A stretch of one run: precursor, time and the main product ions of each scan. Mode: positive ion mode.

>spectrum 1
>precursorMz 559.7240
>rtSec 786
541.491 90; 519.366 27; 516.245 25; 515.338 95; 497.366 16; 471.241 35; 442.205 4; 418.241 62; 396.299 5; 384.209 23;
349.136 100; 330.989 7; 295.334 19
END

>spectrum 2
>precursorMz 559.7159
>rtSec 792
547.677 21; 542.803 68; 542.116 47; 541.540 15; 524.367 30; 519.147 24; 517.116 13; 516.410 14; 516.209 44; 515.775 12;
515.368 22; 512.242 39; 498.240 21; 471.428 38; 469.366 100; 467.174 25; 455.269 62; 399.928 21; 397.365 24; 383.365 25;
355.084 52; 353.146 20; 351.243 19; 332.209 29; 331.084 25; 282.334 63; 229.271 18; 227.835 19
END

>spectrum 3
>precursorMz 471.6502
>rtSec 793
468.428 21; 452.303 9; 436.679 15; 429.495 46; 428.397 9; 427.457 38; 425.491 100; 414.835 42; 411.239 6; 392.335 83;
391.272 64; 261.116 42; 223.991 21; 215.052 17; 213.895 6; 206.959 41; 171.053 11; 150.147 15
END

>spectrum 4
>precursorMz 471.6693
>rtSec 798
469.256 27; 467.372 100; 461.116 34; 453.381 38; 451.167 39; 441.273 43; 435.241 69; 429.959 29; 429.115 38; 427.362 43;
426.272 23; 418.304 51; 401.366 22; 395.677 52; 391.419 28; 391.242 29; 389.991 41; 384.254 22; 373.084 72; 358.178 47;
357.216 49; 355.218 65; 353.280 37; 330.334 32; 327.143 33; 305.071 29; 231.053 30; 214.179 38
END

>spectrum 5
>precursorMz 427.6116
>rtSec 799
424.366 21; 423.486 48; 423.283 100; 416.491 20; 412.241 21; 411.213 19; 410.287 18; 410.030 49; 409.366 51; 408.289 19;
407.264 38; 402.740 22; 396.835 12; 393.334 34; 392.321 26; 389.679 15; 383.129 41; 353.149 30; 336.269 20; 313.155 17;
310.093 16; 309.117 32; 301.019 13; 261.053 17; 220.928 12; 184.209 28; 171.059 18; 159.209 16
END

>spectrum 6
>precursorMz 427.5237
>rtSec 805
412.334 17; 410.231 21; 409.281 100; 408.352 68; 407.931 14; 391.349 22; 383.397 13; 381.147 13; 380.262 21; 362.741 17;
361.803 14; 341.176 23; 340.173 18; 339.064 32; 317.084 13; 312.307 19; 293.210 17; 289.195 14; 285.085 18; 280.241 14;
278.178 13; 267.033 16; 261.084 13; 216.022 13; 197.179 31; 184.022 15; 162.070 19; 160.978 51
END

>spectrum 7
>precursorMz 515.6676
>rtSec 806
511.378 61; 506.273 19; 497.341 55; 496.420 19; 495.213 22; 493.891 22; 485.109 22; 479.341 22; 478.394 48; 477.255 17;
474.083 22; 473.101 23; 440.147 17; 435.360 100; 422.401 23; 415.178 17; 405.151 19; 399.302 26; 397.338 21; 395.276 26;
386.772 19; 371.803 16; 305.159 27; 283.219 34; 267.147 16; 264.232 30; 243.129 27; 166.115 22
END

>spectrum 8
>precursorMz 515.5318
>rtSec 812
424.517 5; 423.494 33; 422.518 100; 241.250 6; 240.254 23
END

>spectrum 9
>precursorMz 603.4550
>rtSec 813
561.098 6; 524.305 4; 523.308 16; 489.393 5; 485.387 5; 484.358 29; 483.345 100
END

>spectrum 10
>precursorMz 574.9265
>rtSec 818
573.407 21; 558.465 10; 557.486 47; 556.496 100; 540.490 6; 539.505 22; 538.493 60; 526.505 5; 510.482 4; 394.327 15;
376.324 14; 281.246 7; 280.253 25; 277.228 7; 276.248 13; 259.265 13
END

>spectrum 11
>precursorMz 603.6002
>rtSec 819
563.053 6; 524.340 6; 523.312 18; 484.380 25; 483.355 100
END

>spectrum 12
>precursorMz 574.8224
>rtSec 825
558.450 6; 557.489 36; 556.495 100; 540.501 4; 539.504 27; 538.491 53; 526.492 6; 394.245 8; 376.308 8; 281.310 6;
280.312 21; 277.248 6; 276.298 13; 259.259 12
END

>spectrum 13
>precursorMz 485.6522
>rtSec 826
469.163 31; 468.285 26; 467.349 20; 466.371 100; 462.961 30; 461.933 14; 458.460 27; 455.678 17; 444.929 16; 443.299 19;
441.194 39; 439.169 19; 425.212 22; 417.741 15; 399.334 14; 394.475 17; 387.355 24; 386.353 79; 356.959 15; 344.146 14;
330.166 59; 309.118 13; 303.241 19; 293.023 14; 291.053 17; 256.122 34; 219.216 48; 186.147 13
END

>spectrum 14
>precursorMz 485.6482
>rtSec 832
469.415 30; 469.163 30; 468.330 66; 467.249 81; 466.506 38; 466.270 75; 465.236 49; 463.866 100; 463.415 55; 445.123 81;
439.199 32; 437.304 62; 429.202 34; 415.085 41; 396.273 33; 394.459 30; 389.148 46; 388.296 29; 350.240 26; 341.331 32;
305.157 34; 283.209 36; 274.209 27; 256.117 44; 255.151 26; 231.040 39; 229.045 32; 173.094 33
END

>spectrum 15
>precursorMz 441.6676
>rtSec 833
440.141 26; 425.239 22; 424.257 33; 423.303 66; 422.336 100; 413.679 27; 412.795 49; 405.113 22; 399.241 27; 398.117 39;
397.340 47; 397.088 46; 385.084 33; 287.211 47; 271.165 33; 265.209 21; 261.123 42; 256.116 24; 247.272 46; 233.084 46;
231.115 25; 216.143 82; 213.192 79; 203.096 22; 189.217 25; 187.142 21; 161.073 31; 136.991 41
END

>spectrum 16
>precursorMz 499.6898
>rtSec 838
484.366 32; 483.717 41; 482.343 99; 481.411 81; 480.546 100; 480.212 36; 476.084 26; 462.321 34; 458.262 57; 455.321 82;
454.368 37; 426.451 26; 425.216 91; 423.837 61; 413.397 39; 397.054 33; 385.147 28; 384.303 23; 381.264 45; 371.147 54;
370.241 42; 346.241 30; 339.134 33; 331.149 27; 298.147 27; 283.210 22; 261.150 44; 209.022 31
END

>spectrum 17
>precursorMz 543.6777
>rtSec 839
533.928 40; 527.271 22; 526.480 100; 525.283 31; 524.309 57; 514.462 19; 514.192 24; 503.313 64; 499.392 50; 498.875 16;
489.246 20; 488.026 38; 485.385 34; 479.428 19; 473.197 19; 465.178 26; 427.305 25; 415.156 21; 392.159 23; 379.232 21;
352.898 21; 336.262 23; 330.077 37; 315.996 23; 312.299 21; 292.270 35; 277.866 17; 269.172 24
END

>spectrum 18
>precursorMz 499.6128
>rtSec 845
483.243 21; 481.311 36; 480.509 24; 480.308 100; 479.988 27; 474.834 20; 459.307 27; 456.384 28; 453.085 33; 452.416 21;
445.254 39; 443.237 54; 442.282 34; 441.279 26; 439.248 23; 435.282 35; 434.806 22; 433.205 21; 411.102 31; 400.068 28;
399.386 33; 381.368 23; 305.244 21; 290.085 22; 277.008 28; 256.063 24; 255.158 27; 209.959 24
END

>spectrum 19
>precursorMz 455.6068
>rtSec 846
439.220 4; 438.368 12; 437.312 56; 436.295 100; 429.317 5; 427.326 5; 421.315 17; 415.231 4; 412.329 4; 399.229 5;
397.348 5; 335.054 6; 328.078 6; 318.241 4; 313.280 10; 311.291 11; 275.303 4; 274.234 6; 269.209 4; 261.066 8;
252.149 5; 244.235 5; 235.011 4; 203.803 5; 166.959 5
END

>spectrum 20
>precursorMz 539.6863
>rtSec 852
427.334 14; 426.330 25; 425.354 100
END

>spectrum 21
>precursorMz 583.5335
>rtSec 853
565.387 16; 564.496 5; 472.354 5; 471.331 19; 470.347 24; 469.334 100
END

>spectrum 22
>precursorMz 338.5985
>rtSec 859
322.219 17; 321.274 76; 304.306 20; 303.271 100; 282.327 4; 268.276 6; 247.171 5; 240.183 6; 233.134 4; 226.237 6;
219.157 7; 207.185 4; 205.153 6; 177.151 13; 167.189 4; 163.192 9; 149.136 10; 142.129 4; 135.138 11; 128.130 5
END

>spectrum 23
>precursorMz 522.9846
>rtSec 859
505.366 4; 477.719 5; 477.396 10; 469.209 5; 465.306 6; 447.315 6; 427.773 5; 351.054 4; 306.210 6; 299.342 36;
298.357 91; 272.241 5; 270.323 100; 268.056 4
END

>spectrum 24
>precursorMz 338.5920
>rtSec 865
322.285 21; 321.306 81; 308.022 4; 304.299 14; 303.281 100; 296.364 4; 282.345 7; 254.255 6; 240.228 10; 233.214 8;
212.209 6; 205.184 7; 198.097 5; 195.155 5; 191.191 4; 177.175 6; 163.161 10; 151.177 5; 149.129 17; 139.096 6;
135.132 12; 125.165 6; 123.051 5; 121.125 7; 114.101 4; 107.145 5
END

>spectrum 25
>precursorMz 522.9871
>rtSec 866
505.499 7; 503.278 6; 488.316 5; 477.331 7; 477.085 6; 476.465 8; 475.365 5; 465.399 14; 453.380 4; 372.397 4;
321.049 4; 299.335 24; 298.345 100; 284.047 4; 270.296 77
END

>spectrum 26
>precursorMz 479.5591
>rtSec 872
466.366 9; 461.751 5; 461.463 12; 459.254 21; 458.778 10; 458.242 6; 456.991 7; 454.508 9; 433.333 16; 422.255 10;
417.211 10; 381.303 8; 338.173 8; 337.147 6; 333.179 7; 329.241 6; 299.274 6; 296.303 7; 283.182 12; 275.178 6;
265.331 5; 239.270 9; 238.995 9; 198.125 8; 197.071 100; 196.809 6; 187.059 5; 168.069 6
END

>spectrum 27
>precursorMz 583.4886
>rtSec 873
564.523 20; 537.354 6; 473.383 5; 472.352 15; 471.350 66; 470.326 25; 469.331 100; 441.271 4; 425.192 5
END

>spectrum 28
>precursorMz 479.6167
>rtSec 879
469.553 10; 462.444 30; 461.263 27; 460.366 14; 460.150 11; 459.318 22; 458.810 46; 458.278 61; 457.794 21; 457.428 25;
450.712 21; 435.186 18; 433.418 11; 417.161 22; 401.178 10; 381.257 10; 345.241 16; 337.143 26; 329.148 10; 326.232 11;
315.772 10; 315.027 10; 311.219 12; 265.208 26; 239.247 17; 227.867 11; 198.057 27; 197.087 100
END

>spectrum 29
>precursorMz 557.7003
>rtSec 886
541.343 100; 539.474 35; 528.272 35; 521.303 24; 513.391 77; 499.303 23; 494.178 47; 471.182 49; 447.189 21; 445.192 29;
441.334 53; 431.279 52; 401.241 20; 393.365 16; 375.240 16; 368.334 33; 355.303 19; 346.147 37; 328.303 28; 315.115 24;
314.303 34; 311.178 23; 284.335 29; 273.022 63; 231.147 28; 222.991 31; 219.077 45; 213.084 39
END

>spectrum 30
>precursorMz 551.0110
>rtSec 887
549.195 5; 535.371 100; 533.294 4; 532.536 5; 532.311 4; 515.582 4; 505.385 7; 473.209 4; 423.520 5; 385.181 8;
341.300 7; 299.359 16
END

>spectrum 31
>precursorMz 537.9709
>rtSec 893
520.549 5; 492.414 5; 491.395 7; 428.350 6; 427.359 17; 425.315 23; 256.138 13; 255.095 100; 213.085 7; 197.062 17
END

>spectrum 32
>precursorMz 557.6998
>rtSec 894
555.396 17; 541.193 37; 540.364 37; 539.138 16; 538.394 31; 521.372 44; 514.303 31; 513.371 49; 508.491 17; 501.297 17;
499.328 25; 499.029 15; 471.388 19; 459.230 17; 444.316 24; 371.152 100; 365.388 17; 363.335 15; 344.112 15; 337.116 20;
333.261 21; 327.161 16; 312.303 22; 305.110 22; 300.968 16; 294.147 15; 283.230 24; 276.188 15
END

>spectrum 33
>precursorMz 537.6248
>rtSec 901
520.416 14; 519.962 5; 519.196 6; 497.263 10; 496.795 8; 491.301 14; 427.391 13; 425.313 16; 311.259 5; 287.188 5;
284.315 4; 256.083 12; 255.109 100; 197.039 9
END

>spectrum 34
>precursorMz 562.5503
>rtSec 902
546.524 6; 545.477 29; 544.495 100; 532.450 8; 527.462 10; 526.488 19; 515.555 8; 514.491 17; 499.528 6; 498.560 18;
280.254 13; 264.277 25
END

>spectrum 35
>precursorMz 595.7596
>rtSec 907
314.192 14; 313.142 100; 271.121 18; 255.121 32
END

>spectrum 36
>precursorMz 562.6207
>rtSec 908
546.499 11; 546.176 5; 545.536 34; 544.510 100; 543.375 6; 532.407 6; 527.488 12; 526.520 23; 520.382 4; 516.368 6;
515.456 7; 514.555 12; 499.450 8; 498.527 16; 463.513 6; 451.349 5; 435.305 4; 434.288 4; 394.172 4; 393.168 18;
307.214 4; 280.294 15; 264.263 28; 185.111 14
END

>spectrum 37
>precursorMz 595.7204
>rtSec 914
314.164 18; 313.188 100; 271.104 21; 255.091 34
END

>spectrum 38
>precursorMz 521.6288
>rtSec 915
504.492 5; 504.242 6; 503.265 12; 502.238 6; 481.326 4; 475.370 6; 474.116 4; 469.393 6; 463.459 8; 463.185 5;
462.387 31; 461.354 100; 439.271 4; 411.334 4; 409.274 15; 405.250 4; 379.154 4; 339.053 5; 330.763 12; 309.114 4;
293.093 5; 270.227 10; 263.220 7; 241.128 5; 240.088 6; 239.055 64; 181.002 5
END

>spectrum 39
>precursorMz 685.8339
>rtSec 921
680.584 94; 670.490 21; 667.158 60; 657.116 24; 655.308 72; 641.178 51; 640.217 100; 607.334 55; 601.240 21; 597.477 10;
597.209 61; 576.146 17; 573.427 47; 549.617 7; 521.898 14; 515.156 9; 471.367 20; 457.268 6; 447.771 13; 428.903 20;
427.366 36; 405.257 34; 355.022 40; 325.178 48; 285.116 16
END

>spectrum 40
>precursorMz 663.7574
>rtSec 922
608.297 27; 607.324 100; 553.283 4; 552.272 33; 551.298 83; 497.274 5; 496.265 20; 495.286 27
END

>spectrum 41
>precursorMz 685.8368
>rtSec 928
669.334 16; 668.210 66; 655.397 65; 641.399 62; 640.388 22; 640.195 36; 629.178 42; 628.336 45; 627.428 42; 608.991 21;
600.926 29; 599.518 100; 575.510 76; 573.397 22; 554.335 34; 531.147 35; 516.428 30; 474.803 23; 466.086 23; 453.272 39;
451.116 26; 429.968 24; 422.866 22; 386.084 54; 337.303 18; 321.210 46; 214.053 29; 209.178 20
END

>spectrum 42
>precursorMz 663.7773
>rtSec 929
608.266 27; 607.325 100; 552.281 31; 551.266 81; 497.269 5; 496.248 17; 495.228 29
END

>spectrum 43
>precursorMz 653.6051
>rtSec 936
372.192 17; 371.203 100; 329.198 21; 314.174 5; 313.192 43; 271.062 6
END

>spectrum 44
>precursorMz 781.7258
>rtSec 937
779.335 9; 777.211 9; 772.524 9; 765.379 9; 762.994 10; 748.386 16; 744.965 9; 744.532 9; 679.452 7; 679.245 9;
678.375 13; 677.382 41; 676.370 42; 675.382 64; 673.329 14; 650.803 8; 649.804 8; 644.648 12; 637.464 9; 605.528 11;
604.583 72; 603.507 100; 602.482 27; 601.471 63; 600.514 17; 599.425 22; 532.303 10; 460.275 11
END

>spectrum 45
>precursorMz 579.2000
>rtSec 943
577.370 61; 575.454 36; 568.287 16; 563.458 15; 562.466 16; 561.227 35; 559.358 25; 553.222 14; 545.485 29; 533.297 19;
521.309 18; 520.404 44; 519.381 100; 481.249 19; 477.371 16; 469.464 15; 467.324 83; 463.390 17; 447.342 21; 440.733 17;
419.308 20; 405.195 19; 397.383 38; 321.260 14; 298.139 30; 297.082 56; 277.132 18; 265.151 16
END

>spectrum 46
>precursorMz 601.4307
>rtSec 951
599.410 100; 582.479 7; 582.000 4; 561.229 10; 560.600 4; 545.417 8; 505.375 6; 471.310 8; 459.420 10; 433.201 4;
431.286 5; 415.219 13; 377.210 5; 350.144 19; 349.176 78; 319.315 12; 306.147 6; 265.244 9
END

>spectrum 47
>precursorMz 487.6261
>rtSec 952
471.348 17; 470.373 12; 470.120 6; 469.446 9; 469.055 7; 468.299 17; 465.240 7; 458.362 7; 448.154 7; 447.340 6;
447.156 11; 446.271 29; 445.748 9; 445.219 100; 444.454 18; 443.215 10; 441.210 26; 399.223 10; 385.375 8; 355.238 7;
327.230 7; 323.129 6; 315.125 18; 310.241 8; 305.147 42; 297.329 11; 294.022 7; 244.129 13
END

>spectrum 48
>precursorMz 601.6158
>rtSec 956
599.635 8; 599.414 100; 583.481 5; 582.418 8; 581.681 5; 564.359 8; 561.351 8; 560.343 4; 557.341 6; 554.389 5;
545.425 11; 544.442 5; 543.534 11; 476.491 4; 459.315 6; 415.215 5; 350.179 14; 349.161 51; 338.073 4; 331.146 6;
320.140 7; 319.227 17; 307.149 4; 306.077 11; 283.272 6; 265.130 5; 247.200 5
END

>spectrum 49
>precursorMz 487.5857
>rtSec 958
485.255 7; 471.128 10; 470.451 7; 468.419 6; 457.140 5; 450.349 5; 446.255 20; 445.250 100; 443.210 14; 441.469 5;
441.239 13; 429.250 19; 420.695 9; 387.199 4; 361.370 4; 359.131 6; 358.283 6; 345.195 5; 338.020 5; 329.178 6;
306.082 13; 305.104 67; 297.232 4; 289.115 4; 265.307 5; 257.207 4; 191.016 5; 145.022 5
END

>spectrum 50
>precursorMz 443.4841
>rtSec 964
441.410 23; 428.272 12; 427.311 43; 426.310 28; 425.289 68; 424.362 30; 423.347 13; 417.770 16; 403.176 46; 399.146 17;
397.341 15; 396.142 13; 384.741 13; 350.710 14; 339.022 11; 324.226 14; 315.156 27; 302.163 12; 287.178 25; 283.113 15;
275.089 14; 270.220 15; 261.132 100; 256.958 16; 226.886 13; 191.021 16; 183.031 13; 172.023 12
END

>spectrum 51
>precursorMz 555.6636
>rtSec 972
537.255 5; 521.391 5; 520.389 22; 519.374 100; 462.340 4; 461.353 15; 371.154 9; 327.177 8
END

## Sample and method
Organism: Fungi
Acquired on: amaZon X
Preparation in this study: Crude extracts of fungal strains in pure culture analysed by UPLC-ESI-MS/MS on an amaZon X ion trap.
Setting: root endosphere isolate
Method: UPLC-ESI-MS/MS, amaZon X
Material: crude extract of pure fungal culture
Title: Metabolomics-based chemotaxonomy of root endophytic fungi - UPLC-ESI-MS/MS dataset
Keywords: Endophytes, Fungi
